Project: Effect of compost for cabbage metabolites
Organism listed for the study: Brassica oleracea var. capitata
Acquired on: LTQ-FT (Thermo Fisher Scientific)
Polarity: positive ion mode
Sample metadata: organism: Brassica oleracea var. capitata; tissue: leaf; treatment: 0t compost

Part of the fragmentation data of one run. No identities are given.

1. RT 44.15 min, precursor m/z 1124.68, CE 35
994.59 (73)
995.58 (64)
1037.62 (35)
1038.66 (37)
1065.68 (1000)
1066.62 (863)
1095.63 (31)
1096.70 (32)
1105.70 (231)
1106.65 (218)

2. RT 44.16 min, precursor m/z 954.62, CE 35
319.48 (88)
531.53 (114)
595.38 (104)
613.54 (1000)
650.32 (99)
676.02 (92)
774.41 (93)
910.25 (129)
935.93 (157)
936.56 (117)

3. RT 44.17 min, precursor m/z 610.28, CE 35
195.09 (146)
236.17 (72)
365.22 (125)
368.21 (105)
397.23 (924)
398.24 (242)
436.16 (134)
448.20 (1000)
449.31 (231)
577.25 (226)

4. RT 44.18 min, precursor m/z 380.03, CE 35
311.95 (1000)

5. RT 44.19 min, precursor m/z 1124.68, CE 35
994.59 (79)
995.63 (63)
1037.69 (32)
1038.65 (39)
1065.67 (1000)
1066.63 (912)
1095.66 (37)
1096.72 (35)
1105.69 (226)
1106.66 (235)

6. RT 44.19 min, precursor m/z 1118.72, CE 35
676.20 (348)
731.57 (1000)
767.59 (720)
768.46 (195)
833.48 (284)
838.59 (410)
870.46 (243)
926.29 (290)
949.55 (331)
991.27 (491)

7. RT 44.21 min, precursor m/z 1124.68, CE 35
994.59 (45)
995.68 (78)
1038.63 (37)
1065.69 (638)
1066.65 (1000)
1096.79 (31)
1105.71 (155)
1106.65 (256)

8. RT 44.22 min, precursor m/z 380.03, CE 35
311.90 (1000)

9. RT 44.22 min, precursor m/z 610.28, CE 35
195.13 (157)
365.26 (118)
368.20 (93)
397.31 (1000)
398.37 (296)
436.14 (121)
448.21 (973)
449.22 (248)
577.28 (232)
578.33 (89)

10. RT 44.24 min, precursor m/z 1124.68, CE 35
994.56 (80)
995.65 (56)
1037.67 (42)
1038.61 (32)
1065.67 (1000)
1066.63 (805)
1095.66 (39)
1105.67 (239)
1106.65 (214)

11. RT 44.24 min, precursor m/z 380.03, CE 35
311.96 (1000)

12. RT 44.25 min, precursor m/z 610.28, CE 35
195.13 (167)
365.28 (112)
368.17 (126)
397.26 (1000)
398.27 (286)
436.11 (167)
448.19 (993)
449.21 (280)
577.29 (223)
578.29 (110)

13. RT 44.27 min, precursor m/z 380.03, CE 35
311.96 (1000)

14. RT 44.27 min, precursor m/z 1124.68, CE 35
994.56 (67)
995.61 (71)
1037.72 (30)
1038.65 (37)
1065.69 (855)
1066.66 (1000)
1096.83 (38)
1105.66 (205)
1106.68 (257)

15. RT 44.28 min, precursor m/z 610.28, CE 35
195.03 (138)
365.23 (123)
368.19 (126)
397.26 (1000)
398.35 (323)
436.12 (134)
448.24 (933)
449.25 (395)
577.32 (187)
578.36 (154)

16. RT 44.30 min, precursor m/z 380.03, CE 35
311.90 (1000)

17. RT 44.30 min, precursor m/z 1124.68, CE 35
994.59 (73)
995.71 (53)
1037.66 (35)
1038.67 (34)
1065.70 (1000)
1066.63 (782)
1095.61 (42)
1105.66 (250)
1106.66 (186)

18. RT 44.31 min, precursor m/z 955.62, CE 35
321.23 (189)
356.04 (198)
614.54 (717)
809.53 (208)
825.45 (375)
826.21 (212)
834.97 (248)
873.95 (1000)
911.38 (221)
937.39 (800)

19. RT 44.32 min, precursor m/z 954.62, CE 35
401.22 (82)
491.55 (85)
497.66 (75)
503.49 (69)
595.41 (107)
613.42 (1000)
659.52 (76)
791.92 (82)
935.27 (204)
936.59 (87)

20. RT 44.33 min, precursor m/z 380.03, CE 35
311.98 (1000)

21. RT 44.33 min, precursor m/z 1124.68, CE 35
994.57 (70)
995.59 (61)
1037.61 (35)
1038.62 (30)
1065.61 (1000)
1066.61 (893)
1095.70 (48)
1105.64 (235)
1106.61 (224)

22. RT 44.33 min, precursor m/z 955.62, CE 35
469.40 (451)
613.37 (473)
614.65 (479)
694.10 (469)
793.35 (787)
826.32 (504)
879.57 (537)
909.29 (597)
919.17 (357)
937.63 (1000)

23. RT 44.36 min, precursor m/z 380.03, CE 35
311.96 (1000)

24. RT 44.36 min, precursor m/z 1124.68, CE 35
994.59 (66)
995.58 (77)
1037.62 (39)
1038.63 (40)
1065.65 (788)
1066.61 (1000)
1096.60 (39)
1105.67 (186)
1106.67 (237)

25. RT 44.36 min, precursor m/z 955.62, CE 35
328.32 (608)
460.44 (518)
613.73 (852)
614.51 (637)
619.29 (420)
729.42 (388)
832.38 (396)
840.55 (628)
901.52 (1000)
937.36 (635)

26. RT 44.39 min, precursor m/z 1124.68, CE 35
994.59 (77)
995.57 (64)
1037.68 (35)
1038.66 (38)
1065.64 (1000)
1066.65 (941)
1095.63 (30)
1096.62 (37)
1105.70 (237)
1106.64 (240)

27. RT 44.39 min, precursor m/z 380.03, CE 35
311.34 (82)
311.99 (1000)

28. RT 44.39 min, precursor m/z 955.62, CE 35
317.46 (438)
335.92 (663)
493.40 (441)
522.52 (948)
613.63 (521)
659.24 (638)
672.43 (708)
862.40 (442)
880.38 (530)
924.25 (1000)

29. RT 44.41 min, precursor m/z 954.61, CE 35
305.56 (50)
339.86 (58)
369.81 (48)
525.63 (69)
595.63 (140)
613.51 (1000)
645.83 (56)
681.25 (61)
845.58 (49)
936.10 (172)

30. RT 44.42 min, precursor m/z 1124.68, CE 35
994.60 (47)
995.66 (73)
1038.61 (41)
1065.64 (511)
1066.65 (1000)
1096.58 (36)
1105.67 (110)
1106.60 (270)

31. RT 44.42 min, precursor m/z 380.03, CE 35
311.92 (1000)

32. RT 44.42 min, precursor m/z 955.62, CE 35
446.59 (255)
614.55 (546)
679.28 (401)
688.39 (324)
699.28 (496)
700.59 (297)
743.22 (432)
826.05 (481)
919.17 (285)
937.61 (1000)

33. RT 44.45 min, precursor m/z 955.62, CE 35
477.44 (631)
553.94 (596)
612.26 (575)
614.95 (714)
733.33 (458)
826.23 (479)
855.35 (597)
867.84 (452)
896.01 (653)
937.50 (1000)

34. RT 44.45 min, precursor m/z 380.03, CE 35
311.91 (1000)

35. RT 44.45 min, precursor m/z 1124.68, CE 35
994.56 (52)
995.58 (79)
1037.78 (36)
1038.69 (35)
1065.62 (823)
1066.61 (1000)
1096.70 (34)
1105.67 (204)
1106.66 (221)

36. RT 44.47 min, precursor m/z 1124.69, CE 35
994.63 (84)
995.58 (55)
1037.64 (34)
1065.68 (1000)
1066.63 (904)
1095.68 (35)
1105.73 (242)
1106.69 (226)

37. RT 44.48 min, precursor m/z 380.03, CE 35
311.89 (1000)

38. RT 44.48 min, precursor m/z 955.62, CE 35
309.25 (252)
337.02 (228)
467.67 (309)
485.49 (483)
614.58 (1000)
677.30 (325)
699.55 (281)
825.43 (622)
906.53 (568)
938.64 (414)

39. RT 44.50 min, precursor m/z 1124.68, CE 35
994.56 (59)
995.64 (65)
1037.61 (34)
1038.67 (40)
1065.64 (801)
1066.62 (1000)
1096.73 (32)
1105.69 (186)
1106.66 (254)

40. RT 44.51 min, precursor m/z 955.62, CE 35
292.60 (434)
595.74 (409)
613.33 (532)
614.46 (1000)
695.26 (625)
793.27 (442)
829.31 (309)
843.64 (307)
927.54 (677)
937.71 (542)

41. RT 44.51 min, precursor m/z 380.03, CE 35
311.92 (1000)

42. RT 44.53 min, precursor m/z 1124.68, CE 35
994.53 (60)
995.51 (70)
1038.57 (36)
1065.63 (698)
1066.65 (1000)
1096.60 (39)
1105.64 (152)
1106.60 (260)

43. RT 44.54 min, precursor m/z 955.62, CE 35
404.98 (391)
433.52 (447)
519.09 (747)
698.08 (479)
704.66 (757)
754.67 (678)
792.31 (961)
793.10 (1000)
901.26 (665)
909.27 (392)

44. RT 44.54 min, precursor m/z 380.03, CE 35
311.97 (1000)

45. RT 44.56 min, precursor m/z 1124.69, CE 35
994.60 (64)
995.60 (58)
1037.68 (37)
1038.66 (31)
1065.70 (1000)
1066.64 (950)
1095.61 (32)
1096.60 (39)
1105.63 (229)
1106.64 (228)

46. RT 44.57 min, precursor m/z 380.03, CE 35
311.95 (1000)

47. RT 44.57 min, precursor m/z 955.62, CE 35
283.05 (190)
344.10 (507)
612.42 (170)
613.51 (339)
617.14 (242)
678.09 (200)
825.22 (1000)
874.10 (276)
937.04 (560)
937.72 (354)

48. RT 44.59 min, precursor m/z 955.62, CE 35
334.94 (259)
595.45 (492)
614.53 (676)
663.21 (220)
775.11 (223)
790.34 (525)
807.93 (327)
825.36 (1000)
909.33 (517)
937.42 (481)

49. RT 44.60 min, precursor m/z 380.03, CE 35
311.96 (1000)

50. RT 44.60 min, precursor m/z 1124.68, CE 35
994.64 (47)
995.58 (60)
1065.66 (465)
1066.61 (1000)
1096.70 (37)
1105.62 (95)
1106.71 (234)

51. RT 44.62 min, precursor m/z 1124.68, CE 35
994.64 (63)
995.67 (66)
1037.69 (32)
1038.70 (39)
1065.63 (818)
1066.62 (1000)
1096.64 (48)
1105.65 (182)
1106.63 (268)

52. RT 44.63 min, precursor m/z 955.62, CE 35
357.16 (258)
468.31 (315)
514.10 (260)
575.60 (297)
595.57 (246)
613.08 (224)
698.51 (216)
793.62 (425)
825.40 (1000)
826.09 (260)

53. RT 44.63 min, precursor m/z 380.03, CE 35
311.91 (1000)

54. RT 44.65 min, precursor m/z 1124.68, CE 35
994.61 (78)
995.66 (72)
1038.66 (44)
1065.67 (1000)
1066.64 (941)
1095.61 (38)
1096.60 (40)
1105.62 (238)
1106.62 (230)

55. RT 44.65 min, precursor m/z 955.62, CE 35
283.17 (759)
300.25 (352)
565.74 (363)
614.43 (1000)
659.68 (345)
680.32 (867)
858.02 (516)
880.21 (562)
881.66 (598)
937.29 (385)

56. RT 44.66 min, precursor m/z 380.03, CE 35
311.96 (1000)

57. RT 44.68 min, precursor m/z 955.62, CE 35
277.40 (631)
308.47 (793)
315.23 (736)
500.26 (511)
537.15 (530)
595.61 (768)
613.52 (1000)
615.65 (649)
659.39 (581)
937.33 (827)

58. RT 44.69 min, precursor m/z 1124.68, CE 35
994.61 (71)
995.63 (81)
1038.71 (46)
1065.67 (924)
1066.63 (1000)
1095.57 (30)
1096.66 (34)
1105.65 (200)
1106.59 (258)

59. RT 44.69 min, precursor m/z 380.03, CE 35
311.95 (1000)

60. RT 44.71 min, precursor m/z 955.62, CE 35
536.31 (448)
613.56 (356)
614.35 (360)
695.83 (602)
819.06 (411)
825.28 (390)
826.51 (669)
857.83 (470)
873.69 (1000)
937.54 (547)

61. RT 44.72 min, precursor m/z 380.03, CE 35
311.96 (1000)

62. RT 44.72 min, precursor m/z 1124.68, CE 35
994.61 (54)
995.58 (74)
1038.75 (40)
1065.68 (742)
1066.65 (1000)
1096.72 (46)
1105.63 (170)
1106.63 (273)

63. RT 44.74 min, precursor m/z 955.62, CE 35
520.74 (213)
639.68 (194)
694.94 (496)
695.93 (581)
750.18 (342)
793.51 (493)
803.88 (395)
826.25 (239)
880.93 (771)
937.44 (1000)

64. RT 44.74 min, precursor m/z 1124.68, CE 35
863.50 (36)
994.57 (75)
995.60 (70)
1038.59 (44)
1065.71 (1000)
1066.63 (957)
1095.61 (34)
1096.77 (38)
1105.63 (251)
1106.62 (248)

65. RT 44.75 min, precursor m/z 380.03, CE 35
311.96 (1000)

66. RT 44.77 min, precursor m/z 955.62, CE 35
334.24 (570)
614.57 (1000)
631.26 (453)
658.30 (508)
659.52 (469)
722.48 (479)
770.33 (612)
826.19 (653)
841.34 (593)
937.40 (472)

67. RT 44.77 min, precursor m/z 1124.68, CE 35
994.61 (70)
995.60 (73)
1037.66 (30)
1038.62 (49)
1065.68 (934)
1066.65 (1000)
1095.62 (35)
1096.58 (35)
1105.62 (217)
1106.60 (274)

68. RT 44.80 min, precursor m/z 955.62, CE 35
520.37 (415)
614.57 (871)
660.54 (1000)
677.88 (540)
695.23 (500)
699.08 (387)
721.62 (446)
872.65 (729)
937.19 (426)
937.80 (893)

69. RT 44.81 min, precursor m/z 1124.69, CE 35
994.52 (62)
995.65 (81)
1038.66 (37)
1065.66 (867)
1066.64 (1000)
1095.61 (34)
1105.64 (189)
1106.62 (251)

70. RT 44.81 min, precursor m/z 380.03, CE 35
311.90 (1000)

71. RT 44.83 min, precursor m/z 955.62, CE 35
340.30 (188)
484.24 (135)
535.39 (110)
558.55 (116)
609.40 (136)
717.69 (104)
808.69 (248)
825.33 (150)
908.21 (235)
937.35 (1000)

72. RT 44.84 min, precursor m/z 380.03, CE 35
311.92 (1000)

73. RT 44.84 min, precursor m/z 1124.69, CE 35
994.61 (83)
995.65 (61)
1038.59 (31)
1065.72 (1000)
1066.65 (898)
1095.65 (37)
1096.79 (33)
1105.68 (225)
1106.66 (225)

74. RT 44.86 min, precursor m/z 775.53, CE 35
595.45 (85)
613.49 (1000)
663.46 (147)
677.34 (48)
697.33 (80)
701.94 (122)
703.41 (89)
721.57 (134)
739.43 (130)
757.42 (340)

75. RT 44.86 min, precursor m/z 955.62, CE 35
476.18 (307)
581.41 (299)
648.17 (391)
653.20 (302)
793.46 (497)
825.79 (340)
874.01 (285)
901.67 (486)
923.59 (430)
937.29 (1000)

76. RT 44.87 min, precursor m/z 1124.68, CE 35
994.59 (55)
995.60 (62)
1038.66 (34)
1065.68 (744)
1066.65 (1000)
1105.70 (150)
1106.66 (228)

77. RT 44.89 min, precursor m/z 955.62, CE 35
308.26 (769)
394.26 (1000)
613.95 (465)
614.61 (572)
685.42 (436)
790.53 (698)
841.74 (662)
877.40 (560)
884.39 (650)
918.65 (441)

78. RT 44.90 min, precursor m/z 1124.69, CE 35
994.55 (64)
995.55 (70)
1038.68 (45)
1065.62 (759)
1066.63 (1000)
1096.64 (38)
1105.73 (164)
1106.68 (238)

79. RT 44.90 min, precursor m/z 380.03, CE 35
311.94 (1000)

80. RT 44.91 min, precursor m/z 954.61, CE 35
271.35 (59)
487.32 (43)
497.17 (38)
595.56 (73)
613.49 (1000)
627.12 (37)
659.40 (40)
825.23 (82)
918.34 (37)
936.43 (82)

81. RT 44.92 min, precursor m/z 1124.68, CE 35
994.62 (57)
995.60 (79)
1038.66 (48)
1065.67 (737)
1066.66 (1000)
1096.64 (41)
1105.64 (152)
1106.62 (271)

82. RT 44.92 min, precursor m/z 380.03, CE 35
311.93 (1000)

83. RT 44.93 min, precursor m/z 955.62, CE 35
347.17 (535)
497.59 (945)
498.27 (534)
522.86 (642)
614.68 (877)
808.53 (1000)
825.36 (766)
921.05 (527)
923.44 (552)
937.29 (799)

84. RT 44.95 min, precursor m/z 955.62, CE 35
308.38 (424)
527.22 (663)
563.32 (1000)
614.10 (823)
675.17 (555)
678.56 (876)
776.31 (625)
867.33 (683)
937.30 (924)
938.44 (884)

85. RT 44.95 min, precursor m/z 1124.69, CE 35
994.59 (48)
995.59 (73)
1038.66 (42)
1065.67 (653)
1066.68 (1000)
1096.57 (37)
1105.67 (143)
1106.66 (268)

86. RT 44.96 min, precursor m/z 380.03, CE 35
311.96 (1000)

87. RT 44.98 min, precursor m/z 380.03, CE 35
311.92 (1000)

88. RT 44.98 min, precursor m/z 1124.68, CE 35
994.63 (44)
995.61 (60)
1065.62 (494)
1066.63 (1000)
1096.68 (40)
1105.83 (133)
1106.71 (226)

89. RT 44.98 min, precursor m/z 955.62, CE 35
540.39 (943)
614.40 (761)
649.21 (386)
678.43 (612)
723.42 (1000)
793.67 (513)
825.36 (755)
839.54 (379)
909.02 (357)
937.35 (845)

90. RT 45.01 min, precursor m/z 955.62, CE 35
497.41 (411)
510.28 (907)
597.24 (337)
614.39 (701)
621.66 (670)
695.95 (354)
808.52 (373)
826.31 (556)
901.40 (352)
937.47 (1000)

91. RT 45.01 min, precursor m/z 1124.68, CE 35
994.64 (76)
995.65 (76)
1037.74 (38)
1038.72 (33)
1065.65 (986)
1066.66 (1000)
1095.66 (37)
1096.63 (38)
1105.70 (226)
1106.64 (249)

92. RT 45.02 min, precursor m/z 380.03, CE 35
311.92 (1000)

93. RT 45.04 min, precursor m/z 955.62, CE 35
549.61 (591)
556.13 (889)
667.77 (905)
807.28 (1000)
825.52 (573)
832.34 (749)
843.32 (676)
850.38 (511)
881.59 (759)
904.74 (528)

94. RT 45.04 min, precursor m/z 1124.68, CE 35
994.66 (68)
995.61 (71)
1038.69 (38)
1065.63 (834)
1066.61 (1000)
1096.68 (37)
1105.67 (192)
1106.63 (261)

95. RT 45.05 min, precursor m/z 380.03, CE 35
311.93 (1000)

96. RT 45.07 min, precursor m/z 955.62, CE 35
273.50 (147)
347.33 (172)
660.68 (353)
746.45 (170)
748.11 (191)
810.43 (182)
843.39 (148)
874.54 (447)
910.83 (85)
937.43 (1000)

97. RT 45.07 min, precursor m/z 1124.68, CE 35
994.59 (81)
995.75 (62)
1037.69 (35)
1038.71 (37)
1065.71 (1000)
1066.63 (948)
1096.67 (38)
1105.65 (210)
1106.64 (260)

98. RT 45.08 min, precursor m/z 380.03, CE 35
311.92 (1000)

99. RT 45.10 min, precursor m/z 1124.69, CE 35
994.53 (65)
995.70 (59)
1038.68 (42)
1065.63 (833)
1066.60 (1000)
1096.58 (39)
1105.64 (172)
1106.66 (256)

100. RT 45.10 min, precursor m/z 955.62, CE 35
308.09 (387)
549.71 (339)
613.48 (370)
676.37 (266)
703.25 (273)
766.94 (210)
793.00 (458)
794.80 (294)
857.55 (205)
937.12 (1000)
